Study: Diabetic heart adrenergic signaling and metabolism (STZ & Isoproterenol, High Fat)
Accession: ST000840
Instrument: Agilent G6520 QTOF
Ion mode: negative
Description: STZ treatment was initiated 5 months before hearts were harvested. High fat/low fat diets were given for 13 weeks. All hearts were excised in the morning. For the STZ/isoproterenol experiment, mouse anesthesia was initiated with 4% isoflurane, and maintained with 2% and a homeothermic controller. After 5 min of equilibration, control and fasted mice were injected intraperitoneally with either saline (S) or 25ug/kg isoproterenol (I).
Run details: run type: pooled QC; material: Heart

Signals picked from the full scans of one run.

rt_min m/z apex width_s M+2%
10.96 88.035 6.2e3 10 -
10.96 437.189 5.6e3 8 -
10.96 244.088 5.1e3 11 -
10.98 322.064 2.1e4 12 8
10.98 438.155 7.9e3 13 9
10.98 549.154 6.7e3 9 12
10.98 321.067 5.0e3 13 -
11.08 309.098 3.6e4 11 7
11.15 128.027 5.9e4 10 1
11.15 762.480 1.4e4 261 -
11.16 150.008 5.8e3 10 -
11.23 788.495 6.9e3 251 -
11.38 469.082 5.3e3 34 -
11.41 893.579 6.8e3 210 -
11.43 763.484 6.8e3 251 -
11.46 131.074 5.3e3 28 -
11.48 173.094 1.6e4 25 -
11.49 217.071 1.5e4 11 -
11.59 885.518 3.3e4 131 17
11.81 151.017 1.6e5 14 1
11.81 225.087 1.3e4 18 -
11.81 172.997 4.5e3 11 -
11.83 108.013 8.4e3 14 -
12.19 135.021 6.5e4 10 2
12.19 279.039 7.2e3 7 -
12.19 381.068 5.2e3 10 -
12.37 245.031 2.2e4 9 -
12.44 108.895 4.6e3 108 -
12.51 286.046 3.1e4 9 7
12.51 166.008 9.4e3 9 -
12.52 145.089 1.7e4 31 -
12.84 59.010 8.8e3 115 -
12.89 236.849 1.2e4 90 -
12.89 220.875 9.5e3 107 -
13.19 154.910 5.6e3 96 -
13.27 324.079 7.3e3 10 -
13.72 167.011 1.8e4 10 -
13.87 225.941 4.8e3 9 -
13.88 169.976 3.6e4 10 8
13.88 154.003 1.5e4 10 -
13.90 362.946 8.3e3 7 -
13.90 378.922 7.8e3 6 21
13.90 324.992 5.7e3 7 11
13.90 71.009 4.8e3 9 -
13.92 132.022 2.7e5 9 1
13.92 303.010 3.2e4 8 10
13.92 114.997 1.8e4 9 -
13.92 287.036 1.4e4 8 5
13.92 340.965 8.0e3 6 14
13.92 114.013 7.6e3 10 -
13.93 114.012 6.6e3 12 -
13.93 88.035 4.6e3 11 -
13.95 376.962 8.5e3 6 -
13.96 317.025 3.7e4 9 10
13.96 301.051 1.4e4 9 -
13.96 354.981 1.2e4 8 -
13.96 339.006 8.9e3 8 -
14.03 146.037 5.9e5 10 1
14.03 128.027 8.4e4 10 -
14.03 102.050 7.2e4 10 1
14.03 331.040 7.0e4 9 10
14.03 368.995 2.7e4 9 16
14.03 315.067 2.6e4 9 -
14.05 183.992 5.2e4 14 9
14.05 168.018 2.3e4 14 -
14.05 353.021 1.9e4 9 -
14.05 390.976 1.6e4 10 -
14.05 406.950 1.4e4 10 26
14.05 129.028 5.2e3 11 -
14.06 375.003 5.1e3 11 -
14.08 257.922 5.0e3 14 -
14.08 239.956 5.0e3 15 -
14.25 236.849 6.4e3 45 -
14.38 428.008 6.0e3 10 -
14.40 540.033 3.1e4 11 5
14.40 577.987 7.3e3 11 13
14.40 220.875 6.4e3 69 -
15.03 239.022 6.4e3 10 -
15.39 445.034 1.8e4 11 -
15.64 168.033 5.8e3 23 -
15.66 344.016 7.4e3 29 -
15.67 306.062 6.7e4 28 6
15.71 328.043 5.1e3 31 -
16.27 140.003 1.0e4 12 -
18.01 286.898 6.9e3 111 -
18.09 154.938 6.4e3 162 -
18.19 425.063 8.8e3 14 15
18.38 318.062 1.5e4 22 7
18.43 232.912 2.0e4 112 -
18.48 208.923 5.1e3 123 -
18.54 224.011 3.7e4 9 7
18.54 123.999 1.3e4 9 5
18.64 188.046 5.2e3 9 -
18.71 613.116 6.8e3 9 8
18.74 174.031 5.5e4 8 2
18.74 130.043 1.3e4 8 -
18.81 606.051 3.0e4 10 6
18.84 204.034 4.7e3 4 -
18.87 399.082 2.7e4 9 8
18.87 147.021 2.2e4 6 -
18.87 129.011 7.9e3 6 -
18.92 117.011 7.1e3 7 -
18.94 187.087 7.1e3 8 -
18.97 135.020 1.6e4 11 83
18.99 133.006 2.1e5 15 -
18.99 275.008 7.8e4 10 4
18.99 274.012 1.9e4 9 -
18.99 71.009 1.6e4 15 -
18.99 279.021 9.2e3 9 -
18.99 308.977 7.5e3 10 13
19.01 114.996 7.4e4 15 -
19.01 314.951 8.3e3 24 -
19.01 119.022 6.8e3 13 -
19.09 236.976 1.3e4 22 -
19.20 560.057 3.5e4 10 5
19.20 582.038 4.7e3 9 -
19.27 229.000 8.3e4 10 -
19.27 138.970 1.2e4 13 -
19.29 96.963 2.1e4 10 -
19.29 459.012 1.8e4 6 -
19.29 384.949 1.1e4 9 -
19.29 270.954 7.4e3 12 -
19.29 306.975 5.8e3 10 -
19.30 401.008 2.1e4 8 -
19.34 343.004 1.4e4 8 -
19.35 170.996 9.3e4 9 -
19.35 212.951 5.1e3 10 -
19.35 248.970 5.1e3 10 -
19.37 326.946 1.6e4 10 12
19.39 784.120 3.7e4 13 10
19.40 265.029 1.4e4 9 -
19.42 357.073 3.0e4 26 7
19.44 289.019 8.6e3 10 -
19.45 259.009 6.6e4 12 2
19.47 210.989 7.7e3 8 -
19.47 489.021 5.7e3 7 -
19.50 154.942 4.7e3 13 -
19.52 382.083 6.3e4 10 3
19.54 309.086 8.4e3 10 -
19.64 322.029 6.6e3 9 -
19.64 709.085 5.8e3 7 29
19.67 304.048 7.2e3 10 -
19.69 323.014 3.9e4 10 4
19.69 305.054 1.4e4 12 -
19.69 306.061 1.2e4 16 6
19.70 611.122 1.8e5 12 13
19.70 649.075 9.2e3 13 23
19.72 633.102 2.1e4 12 17
19.75 288.933 7.7e3 7 11
19.82 154.938 6.2e3 30 -
19.85 232.913 1.9e4 14 -
19.87 172.948 9.1e3 68 -
19.87 286.899 6.7e3 11 -
20.00 210.990 4.8e3 15 -
20.02 368.022 2.1e4 12 3
20.03 715.075 1.2e4 11 12
20.03 406.001 1.0e4 11 8
20.03 383.995 8.4e3 13 -
20.05 346.041 5.7e5 14 2
20.05 361.059 2.2e4 14 2
20.05 424.015 1.9e4 11 -
20.05 501.990 1.8e4 12 -
20.05 403.997 9.4e3 13 -
20.05 134.039 8.0e3 13 -
20.05 731.048 5.0e3 11 16
20.05 579.968 4.8e3 11 -
20.07 693.094 7.8e4 9 6
20.07 708.112 6.5e3 10 5
20.10 558.043 1.9e4 66 7
20.12 444.014 4.8e4 7 -
20.12 465.995 1.3e4 7 -
20.12 503.980 8.0e3 4 -
20.13 563.965 6.1e3 7 -
20.15 112.930 3.2e4 8 -
20.23 198.907 8.5e3 34 -
20.25 194.935 4.8e3 24 -
20.27 216.917 1.4e4 34 -
20.32 334.863 6.1e3 28 -
20.33 236.891 1.7e4 38 -
20.33 176.927 9.7e3 32 -
20.38 174.937 1.2e4 53 -
20.46 254.901 9.1e3 40 -
20.50 314.872 8.9e3 34 -
20.51 296.858 7.6e3 38 -
20.81 294.868 6.1e3 30 -
20.83 234.902 1.5e4 39 -
20.83 252.911 6.0e3 39 -
20.85 312.877 1.1e4 29 -
21.05 306.061 5.5e3 38 -
21.26 232.912 2.2e4 25 -
21.28 208.923 4.6e3 26 -
21.31 286.898 7.2e3 25 51
21.41 362.034 5.5e4 8 3
21.41 272.869 1.2e4 8 17
21.41 384.015 5.2e3 8 -
21.43 194.895 2.3e4 8 -
21.46 710.071 9.8e3 8 10
21.48 444.993 5.5e3 25 -
21.56 718.044 4.9e3 22 -
21.58 695.061 8.8e4 20 7
21.58 369.005 3.8e4 28 3
21.58 1043.097 7.7e3 19 13
21.58 210.990 5.7e3 26 -
21.59 347.025 6.2e5 25 -
21.59 424.999 2.3e4 19 -
21.59 406.986 1.3e4 21 9
21.59 580.949 5.7e3 18 -
21.61 502.974 2.2e4 18 16
21.61 717.042 1.8e4 22 -
21.61 135.023 8.0e3 27 -
21.63 384.978 1.3e4 28 12
21.63 562.939 5.0e3 18 -
21.66 733.015 5.9e3 24 -
21.69 404.981 6.2e3 30 -
21.72 446.947 2.1e4 10 10
21.76 195.895 9.1e3 12 -
21.77 194.895 5.3e4 11 -
21.77 134.886 1.8e4 10 33
21.77 176.885 1.1e4 12 21
21.77 116.922 9.3e3 11 -
21.77 273.869 6.7e3 12 -
21.77 196.893 4.8e3 14 -
21.79 272.870 2.6e4 12 -
21.79 350.845 6.2e3 13 20
21.79 274.868 4.6e3 11 -
21.92 289.054 6.4e4 8 3
21.92 271.044 5.3e4 8 2
21.94 405.055 7.4e3 8 -
21.94 336.002 6.3e3 10 -
21.97 298.056 1.4e5 8 2
21.97 662.131 1.9e4 9 16
21.97 358.019 1.0e4 8 -
21.97 330.560 6.2e3 9 -
21.99 320.036 5.7e3 9 -
22.11 232.912 1.8e4 20 -
22.12 286.898 6.5e3 13 -
22.16 205.024 1.2e4 9 -
22.27 129.011 6.5e3 19 -
22.32 191.009 1.9e5 19 2
22.32 111.001 3.7e4 19 -
22.32 371.957 9.6e3 22 -
22.34 197.029 1.6e4 19 -
22.34 293.983 7.6e3 20 -
22.34 172.996 5.5e3 15 -
22.35 294.979 3.1e4 20 7
22.39 450.930 5.5e3 25 -
22.40 372.954 3.8e4 23 12
22.42 742.038 5.8e3 9 7
22.42 450.928 5.7e3 21 21
24.00 447.985 9.6e3 13 -
24.01 426.004 8.3e4 11 3
24.18 338.973 9.6e3 11 -
24.68 308.493 1.4e4 15 -
24.68 208.524 6.0e3 14 -
24.69 462.048 1.0e5 13 4
24.69 230.518 3.0e4 14 -
24.69 484.029 1.3e4 13 6
24.69 522.010 5.5e3 13 13
24.71 260.500 7.2e3 13 -
24.71 134.039 4.9e3 15 -
24.73 292.877 5.8e3 148 -
24.97 172.948 1.5e4 326 -
25.67 154.938 1.1e4 318 -
25.85 336.883 5.7e3 246 -
26.22 426.004 1.7e4 12 3
26.22 258.908 7.0e3 338 -
26.57 232.912 2.5e4 276 -
26.62 208.923 5.4e3 144 -
26.63 286.898 8.1e3 136 -
26.83 325.019 9.0e3 13 46
26.85 93.028 2.3e4 11 -
26.85 59.010 9.2e3 11 -
26.85 289.044 7.6e3 12 12
26.86 211.068 3.2e4 11 5
26.86 271.088 1.0e4 11 -
26.86 565.252 5.3e3 14 -
26.90 591.269 6.0e3 19 -
26.93 248.961 4.9e3 33 -
26.98 637.306 1.2e4 11 18
27.03 567.266 5.0e3 11 -
27.05 285.085 1.2e4 12 13
27.10 593.281 8.0e3 11 16
27.11 617.283 6.2e3 12 -
27.13 643.296 9.7e3 12 17
27.18 265.135 8.9e3 10 7
27.18 620.298 7.5e3 17 -
27.20 619.295 2.3e4 13 -
27.23 521.088 5.8e3 24 -
27.23 520.091 4.8e3 22 -
27.28 519.089 1.2e4 23 -
27.28 465.110 9.5e3 14 -
27.30 311.154 4.6e3 9 -
27.31 279.219 1.7e4 17 -
27.31 421.209 1.4e4 9 9
27.33 293.165 4.8e3 9 -
27.41 255.220 2.4e4 12 2
27.43 441.114 8.3e4 14 43
27.43 405.138 6.3e4 15 13
27.45 281.235 1.3e4 24 -
27.54 621.310 3.0e4 15 11
27.71 283.250 1.2e4 15 -
27.78 923.472 1.0e4 31 -
27.83 515.130 6.7e3 19 49
27.84 713.159 4.9e3 21 65
27.94 886.522 1.6e5 79 -
27.94 911.532 9.7e3 74 20
27.99 885.519 3.1e5 79 -
27.99 887.524 4.9e4 81 -
28.16 888.527 1.0e4 87 -
28.34 638.184 9.4e3 29 -
28.39 635.184 4.4e4 25 53
28.39 599.208 2.3e4 18 24
28.66 331.252 4.5e3 64 -
28.80 836.504 1.4e4 93 -
28.85 834.498 8.7e4 88 -
28.90 835.501 4.5e4 88 -
29.34 762.479 5.4e4 134 -
29.39 763.482 2.7e4 132 -
29.48 790.502 6.4e3 132 -
29.65 789.498 2.1e4 120 -
29.77 829.254 5.8e3 49 66
29.82 793.279 6.3e3 39 -
29.83 788.494 4.2e4 118 -
29.83 775.518 5.6e3 117 -
29.92 861.519 3.2e4 97 18
29.92 864.542 6.3e3 144 -
30.15 893.578 6.9e3 146 -
30.21 894.556 2.3e4 158 20
30.30 892.574 1.1e4 140 -
30.31 868.553 1.2e4 269 -
30.93 888.536 9.9e3 83 -
31.16 810.499 1.3e4 80 -
31.26 811.502 6.8e3 82 -
31.31 794.523 1.1e4 162 -
31.44 818.556 6.8e3 168 -
31.49 738.479 8.4e3 82 -
31.56 795.526 5.3e3 159 -
31.77 746.484 8.4e4 88 -
31.87 765.497 8.6e3 83 -
31.99 764.494 1.7e4 91 -
32.24 772.499 4.9e4 67 -
32.30 774.506 8.0e3 74 -
32.37 714.480 7.9e3 51 -
32.42 740.495 8.0e3 47 -
32.50 776.497 8.8e3 47 22
32.55 786.499 5.5e3 117 -
32.65 870.554 1.9e4 173 -
32.70 871.557 9.7e3 167 -
32.85 723.485 7.4e3 59 -
32.95 722.485 1.3e4 53 -
32.97 748.496 1.8e4 139 -
33.48 844.554 1.5e4 144 -
33.53 846.555 2.2e4 83 -
33.53 725.488 5.6e3 78 -
33.56 820.538 1.4e4 222 45
